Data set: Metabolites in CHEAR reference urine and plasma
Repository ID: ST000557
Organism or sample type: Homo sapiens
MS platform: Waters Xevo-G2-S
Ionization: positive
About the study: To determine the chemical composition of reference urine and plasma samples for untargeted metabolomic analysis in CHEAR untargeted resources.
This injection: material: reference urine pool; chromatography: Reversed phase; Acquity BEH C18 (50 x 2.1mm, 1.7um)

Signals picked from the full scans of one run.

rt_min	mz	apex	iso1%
7.17	481.214	4.9e3	-
7.17	364.339	1.7e3	-
7.17	553.197	1.7e3	-
7.18	337.099	2.9e3	-
7.20	648.199	2.8e3	23
7.20	110.021	2.5e3	-
7.20	131.533	1.9e3	-
7.20	603.147	1.7e3	-
7.20	171.148	1.7e3	-
7.25	303.993	5.2e3	-
7.25	305.992	4.3e3	-
7.25	639.405	2.6e3	28
7.25	419.276	2.5e3	-
7.25	595.380	2.2e3	-
7.25	634.452	2.2e3	-
7.25	375.251	2.0e3	-
7.25	618.455	1.8e3	-
7.27	486.375	5.7e3	-
7.27	442.346	5.2e3	-
7.27	507.322	5.1e3	-
7.27	463.296	4.1e3	-
7.27	574.431	2.6e3	-
7.29	469.120	1.2e5	32
7.29	514.177	9.8e4	31
7.29	491.100	3.3e4	30
7.29	174.013	1.0e4	-
7.29	218.063	5.8e3	-
7.29	171.102	3.8e3	-
7.29	168.081	3.5e3	-
7.29	551.347	2.5e3	-
7.29	274.034	2.1e3	-
7.29	288.923	1.8e3	-
7.29	237.045	1.6e3	-
7.30	111.021	6.3e3	15
7.30	516.159	3.0e3	-
7.30	184.980	1.8e3	-
7.32	274.047	3.6e3	14
7.32	365.132	2.1e3	-
7.34	501.116	1.9e3	-
7.35	633.156	6.0e3	26
